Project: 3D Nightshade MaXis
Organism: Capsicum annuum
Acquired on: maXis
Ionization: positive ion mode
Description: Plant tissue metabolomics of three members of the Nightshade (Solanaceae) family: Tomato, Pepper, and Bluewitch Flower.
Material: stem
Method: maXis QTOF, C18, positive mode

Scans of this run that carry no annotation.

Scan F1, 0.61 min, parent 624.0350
Ion m/z	INTENSITY
125.992	0.014
204.975	0.014
269.935	0.017
270.003	0.012
274.934	0.010
289.940	0.018
290.928	0.012
329.958	0.015
331.957	0.023
332.944	0.011
351.961	0.019
353.953	0.013
391.977	0.010
393.970	0.043
395.966	0.024
413.973	0.042
415.973	0.038
416.953	0.014
455.985	0.036
457.988	0.012
475.994	0.025
477.989	0.080
478.985	0.014
519.987	0.011
540.006	0.152
541.007	0.013
558.018	0.049
622.029	1.000
624.032	0.031

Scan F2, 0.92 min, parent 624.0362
Ion m/z	INTENSITY
146.002	0.012
186.965	0.012
229.916	0.015
248.981	0.012
267.945	0.014
269.934	0.017
287.948	0.011
289.943	0.010
290.929	0.014
291.938	0.012
292.920	0.015
311.944	0.011
331.955	0.018
351.958	0.015
352.937	0.011
371.964	0.013
373.965	0.021
393.972	0.052
395.964	0.010
413.979	0.017
415.971	0.039
455.986	0.027
457.987	0.011
475.991	0.043
477.990	0.041
519.990	0.017
540.004	0.165
541.007	0.016
558.016	0.044
622.029	1.000
624.036	0.024

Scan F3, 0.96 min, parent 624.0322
Ion m/z	INTENSITY
204.974	0.011
269.936	0.015
270.001	0.011
274.933	0.012
287.946	0.012
289.945	0.010
290.925	0.012
292.917	0.011
309.954	0.011
311.956	0.011
333.947	0.010
351.962	0.014
353.952	0.010
354.942	0.013
373.962	0.014
393.971	0.034
395.967	0.023
411.982	0.014
413.972	0.027
415.974	0.036
455.984	0.048
457.985	0.012
475.990	0.030
477.990	0.064
478.986	0.019
519.995	0.014
540.004	0.161
541.010	0.030
558.013	0.073
559.016	0.017
602.028	0.016
622.029	1.000
624.035	0.036

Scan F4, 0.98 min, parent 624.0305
Ion m/z	INTENSITY
125.990	0.011
186.962	0.011
267.939	0.013
274.934	0.011
287.944	0.012
288.935	0.010
289.946	0.012
290.931	0.012
311.945	0.012
331.955	0.029
332.945	0.013
333.949	0.013
351.960	0.015
353.958	0.020
373.969	0.014
393.971	0.031
413.974	0.024
414.968	0.010
415.973	0.026
416.956	0.014
455.985	0.026
457.984	0.020
475.994	0.029
477.988	0.062
540.005	0.139
541.003	0.023
558.013	0.052
622.029	1.000
624.029	0.016

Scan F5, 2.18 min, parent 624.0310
Ion m/z	INTENSITY
123.995	0.013
229.924	0.011
287.951	0.011
290.926	0.010
291.935	0.012
331.953	0.017
332.939	0.019
351.961	0.016
353.955	0.011
393.971	0.058
395.966	0.017
413.979	0.015
415.971	0.022
416.956	0.011
455.988	0.023
457.983	0.019
475.992	0.023
477.990	0.071
478.986	0.014
496.004	0.014
540.007	0.142
541.006	0.021
558.014	0.055
622.029	1.000
624.034	0.020

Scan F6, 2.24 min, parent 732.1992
Ion m/z	INTENSITY
177.054	0.176
185.043	0.416
195.063	0.078
217.046	0.149
379.099	1.000
380.101	0.063
395.064	0.047
413.077	0.060

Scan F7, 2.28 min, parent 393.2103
Ion m/z	INTENSITY
149.024	0.149
150.028	0.048
393.210	1.000

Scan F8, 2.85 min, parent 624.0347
Ion m/z	INTENSITY
168.001	0.012
267.940	0.010
274.935	0.018
287.056	0.021
287.947	0.015
288.932	0.012
289.945	0.012
290.926	0.016
291.942	0.014
292.921	0.012
309.958	0.012
311.942	0.011
331.953	0.038
333.954	0.013
351.960	0.018
353.953	0.011
373.967	0.015
393.969	0.029
395.966	0.012
413.978	0.032
414.966	0.011
415.974	0.036
455.988	0.048
475.993	0.048
477.989	0.087
478.984	0.013
493.999	0.012
540.005	0.183
541.009	0.026
558.014	0.047
622.029	1.000
624.033	0.041

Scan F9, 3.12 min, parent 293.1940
Ion m/z	INTENSITY
138.128	0.051
139.045	0.039
153.058	0.070
157.051	0.046
158.049	0.051
171.070	0.069
175.065	0.040
184.115	0.066
189.080	0.050
193.121	0.236
194.085	0.566
195.090	0.058
196.084	0.047
202.128	0.102
207.128	0.046
211.127	0.142
212.096	1.000
213.098	0.090
230.107	0.920
231.109	0.104
232.108	0.052
239.106	0.159
244.087	0.037
248.116	0.389
249.117	0.050
257.117	0.169

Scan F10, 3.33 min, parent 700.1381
Ion m/z	INTENSITY
201.010	0.081
207.064	0.055
286.045	0.057
301.071	1.000
302.073	0.109
303.074	0.063
317.081	0.072
323.051	0.579
324.057	0.057
339.014	0.065
357.035	0.059
375.038	0.116
393.051	0.075
394.044	0.058
399.035	0.120
417.049	0.062
617.146	0.094
633.105	0.083
675.120	0.065

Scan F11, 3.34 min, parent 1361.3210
Ion m/z	INTENSITY
301.071	1.000
302.072	0.252
303.076	0.067
549.117	0.041
595.166	0.038
681.165	0.195
682.172	0.066

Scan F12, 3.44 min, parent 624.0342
Ion m/z	INTENSITY
247.931	0.010
269.938	0.014
289.943	0.012
290.924	0.014
292.924	0.014
329.956	0.012
331.954	0.022
351.960	0.017
373.959	0.010
393.970	0.022
411.980	0.016
413.976	0.023
414.971	0.015
415.973	0.036
455.990	0.019
457.989	0.019
475.995	0.060
477.990	0.050
478.981	0.015
540.006	0.147
541.006	0.017
558.015	0.052
622.029	1.000
624.033	0.027

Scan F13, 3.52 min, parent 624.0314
Ion m/z	INTENSITY
245.063	0.019
248.984	0.015
267.940	0.020
269.936	0.014
270.981	0.015
274.931	0.016
286.933	0.011
287.040	0.017
289.053	0.034
289.942	0.021
290.926	0.026
291.934	0.026
309.951	0.014
311.948	0.014
329.957	0.019
331.952	0.047
351.962	0.026
352.940	0.018
353.955	0.014
393.971	0.047
394.976	0.011
395.962	0.012
413.979	0.035
415.969	0.032
416.965	0.012
455.984	0.034
475.992	0.059
477.987	0.071
540.006	0.146
541.011	0.022
558.017	0.058
559.024	0.015
622.029	1.000
624.033	0.016

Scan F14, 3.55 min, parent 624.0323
Ion m/z	INTENSITY
245.062	0.010
245.937	0.012
270.981	0.011
287.042	0.016
287.948	0.013
289.055	0.039
289.943	0.036
290.926	0.019
291.942	0.012
292.922	0.013
301.068	0.016
329.957	0.018
331.954	0.020
333.950	0.013
349.968	0.012
351.958	0.017
357.205	0.015
371.964	0.010
373.967	0.014
391.976	0.011
393.972	0.018
413.979	0.035
415.971	0.019
416.960	0.012
455.987	0.045
457.981	0.024
475.993	0.043
477.988	0.067
478.986	0.012
540.004	0.166
541.012	0.022
558.013	0.069
602.017	0.013
622.029	1.000
624.033	0.025

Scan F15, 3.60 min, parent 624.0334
Ion m/z	INTENSITY
125.992	0.017
267.942	0.018
289.947	0.027
290.928	0.014
291.936	0.017
331.953	0.014
333.948	0.013
349.962	0.016
351.961	0.021
353.955	0.012
373.962	0.021
391.982	0.013
393.970	0.040
395.962	0.013
411.980	0.014
413.976	0.029
414.961	0.011
415.974	0.026
455.988	0.037
456.990	0.012
457.981	0.014
475.993	0.057
477.989	0.051
478.993	0.016
520.001	0.013
540.005	0.159
541.006	0.015
558.016	0.043
559.024	0.013
622.028	1.000
624.033	0.019

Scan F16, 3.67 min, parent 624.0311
Ion m/z	INTENSITY
125.990	0.013
204.974	0.013
245.936	0.014
247.934	0.013
269.933	0.016
274.933	0.016
289.946	0.013
290.929	0.013
291.940	0.020
331.950	0.023
349.966	0.014
351.961	0.027
353.958	0.027
393.970	0.050
395.969	0.015
413.976	0.044
415.973	0.043
455.986	0.043
457.978	0.016
475.991	0.046
477.989	0.064
478.991	0.014
540.006	0.160
541.010	0.027
558.016	0.064
622.029	1.000
624.034	0.046

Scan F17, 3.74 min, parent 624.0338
Ion m/z	INTENSITY
96.081	0.016
124.113	0.114
125.116	0.021
125.992	0.017
140.108	0.020
142.121	0.038
204.974	0.011
238.141	0.015
239.153	0.013
269.940	0.011
287.947	0.014
289.944	0.016
309.954	0.014
329.961	0.014
331.957	0.025
351.958	0.016
353.958	0.021
374.272	0.010
393.970	0.053
395.963	0.019
413.973	0.033
415.966	0.028
416.958	0.012
442.328	0.022
444.348	0.046
455.985	0.040
457.979	0.017
460.340	0.014
475.992	0.055
477.988	0.052
540.007	0.142
541.006	0.019
558.013	0.055
622.029	1.000
622.394	0.080
624.033	0.060

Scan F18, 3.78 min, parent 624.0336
Ion m/z	INTENSITY
124.112	0.024
125.992	0.017
145.047	0.010
191.962	0.012
254.929	0.010
269.937	0.016
274.931	0.013
288.928	0.010
289.945	0.019
290.926	0.023
291.938	0.016
309.952	0.014
331.952	0.023
333.954	0.011
351.963	0.017
353.958	0.017
393.973	0.039
413.976	0.027
415.971	0.019
416.955	0.013
455.988	0.044
457.984	0.020
475.995	0.043
477.992	0.054
478.988	0.014
540.007	0.140
541.004	0.028
558.014	0.078
622.029	1.000
622.384	0.017
624.033	0.024

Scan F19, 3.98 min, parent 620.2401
Ion m/z	INTENSITY
168.004	0.111
289.946	0.101
291.939	0.082
311.949	0.091
331.951	0.103
349.961	0.086
351.958	0.118
353.956	0.120
393.971	0.153
413.979	0.158
415.972	0.265
416.960	0.116
455.991	0.210
457.986	0.104
475.993	0.320
477.990	0.365
478.985	0.102
540.005	1.000
541.006	0.194
558.018	0.271
559.016	0.103

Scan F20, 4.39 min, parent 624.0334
Ion m/z	INTENSITY
125.992	0.015
247.940	0.018
274.929	0.016
287.949	0.014
290.928	0.026
331.954	0.022
333.953	0.019
351.960	0.024
353.953	0.017
373.971	0.015
393.969	0.042
394.971	0.013
413.977	0.036
414.964	0.019
415.976	0.039
416.967	0.016
455.986	0.050
457.981	0.024
475.996	0.047
477.988	0.052
540.007	0.125
541.008	0.016
558.014	0.039
559.014	0.012
622.029	1.000
624.031	0.039

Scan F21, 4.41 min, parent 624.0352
Ion m/z	INTENSITY
125.991	0.013
267.944	0.013
289.940	0.026
311.944	0.016
331.953	0.021
351.965	0.016
373.964	0.015
393.970	0.027
395.968	0.014
413.974	0.020
455.988	0.047
475.991	0.031
477.987	0.057
540.004	0.127
541.010	0.020
558.015	0.039
559.015	0.016
622.030	1.000
624.037	0.024

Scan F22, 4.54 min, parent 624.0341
Ion m/z	INTENSITY
125.990	0.014
191.956	0.015
269.935	0.016
274.931	0.015
287.946	0.017
289.944	0.015
290.933	0.025
291.940	0.023
331.957	0.036
332.010	0.017
332.954	0.014
351.960	0.013
353.953	0.026
373.967	0.018
393.973	0.031
413.977	0.036
415.974	0.028
455.984	0.054
456.999	0.014
457.983	0.021
475.993	0.053
477.988	0.053
494.003	0.017
540.005	0.147
541.006	0.031
558.013	0.051
621.956	0.013
622.028	1.000
624.035	0.050

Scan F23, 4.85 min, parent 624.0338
Ion m/z	INTENSITY
125.990	0.015
269.940	0.016
289.944	0.021
290.924	0.016
292.926	0.015
311.949	0.021
329.960	0.021
331.950	0.022
351.961	0.016
353.954	0.014
373.968	0.015
393.971	0.052
395.960	0.014
413.977	0.036
415.976	0.017
455.986	0.030
457.978	0.020
475.995	0.033
477.004	0.014
477.991	0.065
540.005	0.198
541.009	0.034
558.017	0.060
559.025	0.013
602.014	0.019
622.029	1.000
624.035	0.026

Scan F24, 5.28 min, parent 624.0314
Ion m/z	INTENSITY
123.995	0.021
269.940	0.022
274.929	0.020
289.943	0.022
290.928	0.021
329.958	0.014
331.954	0.019
333.947	0.020
351.963	0.029
353.958	0.019
354.945	0.023
373.970	0.020
393.970	0.053
411.977	0.015
413.975	0.037
415.970	0.035
455.989	0.035
475.993	0.024
477.987	0.075
496.006	0.022
540.004	0.177
541.005	0.026
558.017	0.076
622.028	1.000
624.034	0.034

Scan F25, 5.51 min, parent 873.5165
Ion m/z	INTENSITY
317.141	0.483
318.148	0.095
335.153	1.000
336.155	0.238
337.158	0.051
353.165	0.496
354.171	0.057
539.269	0.269
540.272	0.119
595.330	0.659
596.333	0.182
597.331	0.086

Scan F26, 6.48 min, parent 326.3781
Ion m/z	INTENSITY
186.222	0.137
326.378	1.000

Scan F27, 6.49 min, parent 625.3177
Ion m/z	INTENSITY
147.115	0.046
191.107	0.107
209.117	0.064
251.127	0.060
269.140	0.056
289.941	0.047
371.170	0.059
413.976	0.049
414.957	0.043
415.976	0.066
477.989	0.127
540.003	0.175
541.004	0.044
558.014	0.056
622.028	1.000
623.029	0.311
625.315	0.122

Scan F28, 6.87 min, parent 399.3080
Ion m/z	INTENSITY
397.236	0.104
399.309	1.000

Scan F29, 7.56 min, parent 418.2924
Ion m/z	INTENSITY
304.153	0.112
306.166	0.189
307.172	0.046
416.274	0.100
418.292	1.000

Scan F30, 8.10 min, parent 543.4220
Ion m/z	INTENSITY
183.065	0.112
185.082	0.104
240.119	0.043
258.136	0.108
370.261	0.082
371.262	0.036
432.235	0.034
482.385	0.069
483.381	0.077
543.421	1.000

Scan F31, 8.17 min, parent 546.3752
Ion m/z	INTENSITY
137.060	0.103
165.055	0.122
167.069	0.057
183.065	0.261
185.085	0.062
205.049	0.058
209.077	0.050
243.086	0.053
265.139	0.050
377.193	0.060
432.240	0.122
434.248	0.244
435.256	0.091
437.212	0.083
489.319	0.074
490.311	0.064
543.420	0.168
544.359	0.214
544.423	0.145
546.373	1.000

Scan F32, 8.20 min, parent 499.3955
Ion m/z	INTENSITY
221.083	0.067
223.100	0.058
224.099	0.072
241.106	0.104
499.396	1.000

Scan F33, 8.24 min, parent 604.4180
Ion m/z	INTENSITY
431.189	0.025
433.232	0.028
446.210	0.036
447.219	0.028
459.216	0.113
460.223	0.106
461.234	0.080
462.236	0.027
473.230	0.024
487.246	0.037
488.248	0.021
492.250	0.042
505.222	0.046
515.236	0.029
519.240	0.080
520.245	0.022
532.247	0.018
546.261	0.019
547.271	1.000
547.337	0.030
548.272	0.232
574.257	0.020
575.264	0.046
578.256	0.054
579.297	0.055
604.421	0.030

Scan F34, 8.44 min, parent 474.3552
Ion m/z	INTENSITY
248.088	0.033
305.134	0.041
360.213	0.042
361.193	0.235
362.229	0.142
363.172	0.038
363.234	0.073
417.255	0.088
418.256	0.040
471.366	0.051
472.342	0.076
474.356	1.000

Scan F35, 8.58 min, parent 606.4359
Ion m/z	INTENSITY
149.096	0.069
189.130	0.165
190.125	0.129
199.111	0.062
217.122	0.379
218.124	0.090
230.155	0.049
234.148	0.086
235.133	0.494
245.116	0.048
248.132	0.048
258.149	0.559
276.160	1.000
277.160	0.273
294.169	0.085
304.156	0.102
322.166	0.518
323.168	0.093
336.180	0.502
337.183	0.142
364.173	0.219
365.177	0.123
382.184	0.092
434.291	0.322
435.298	0.055
448.309	0.054
494.310	0.080
495.310	0.072
603.440	0.061
606.435	0.443

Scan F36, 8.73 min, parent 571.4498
Ion m/z	INTENSITY
121.067	0.098
139.075	0.124
149.060	0.121
151.041	0.049
167.071	0.182
169.084	0.062
177.058	0.051
185.081	0.109
186.085	0.047
193.051	0.105
195.065	0.273
213.076	1.000
214.079	0.098
569.438	0.073
571.451	0.468

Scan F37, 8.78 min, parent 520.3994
Ion m/z	INTENSITY
121.102	0.023
133.104	0.026
149.096	0.053
150.097	0.024
163.115	0.038
181.122	0.032
190.124	0.097
191.106	0.237
192.110	0.046
208.135	0.025
209.115	0.081
210.121	0.022
214.120	0.022
219.099	0.033
232.132	0.122
236.129	0.024
237.112	0.046
250.144	1.000
251.148	0.189
278.138	0.314
279.141	0.049
296.149	0.220
297.154	0.057
362.269	0.031
408.274	0.146
409.279	0.085
410.286	0.027
520.400	0.779

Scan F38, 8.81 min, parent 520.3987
Ion m/z	INTENSITY
149.097	0.087
163.112	0.030
181.120	0.042
190.121	0.067
191.107	0.210
192.112	0.044
193.120	0.041
204.142	0.031
208.132	0.034
209.117	0.072
232.133	0.153
236.127	0.031
237.112	0.046
250.144	1.000
251.149	0.236
278.138	0.213
279.141	0.042
296.151	0.203
408.273	0.120
409.273	0.054
520.399	0.693

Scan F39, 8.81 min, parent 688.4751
Ion m/z	INTENSITY
216.138	0.054
244.132	0.108
249.108	0.063
251.093	0.113
262.143	0.043
280.160	0.055
290.139	0.074
305.174	0.042
306.132	0.048
306.174	0.049
308.150	0.228
309.154	0.090
364.210	0.037
404.203	0.050
433.250	0.050
516.328	0.152
517.332	0.071
574.336	0.044
575.501	0.056
576.350	0.093
626.437	0.053
628.454	0.209
629.457	0.081
630.459	0.065
632.448	0.037
686.453	0.164
688.475	1.000

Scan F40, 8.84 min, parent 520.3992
Ion m/z	INTENSITY
121.103	0.013
133.103	0.012
135.084	0.013
149.097	0.078
150.099	0.015
163.111	0.034
173.095	0.013
181.121	0.024
182.126	0.013
190.123	0.086
191.107	0.200
192.111	0.030
204.139	0.012
208.059	0.011
208.132	0.032
209.118	0.064
210.120	0.019
214.123	0.013
219.101	0.029
232.133	0.129
233.138	0.019
237.114	0.035
250.145	1.000
251.147	0.180
252.150	0.037
278.139	0.276
279.140	0.043
296.148	0.187
297.153	0.031
298.161	0.012
362.270	0.014
408.275	0.123
409.278	0.043
478.391	0.011
520.398	0.492
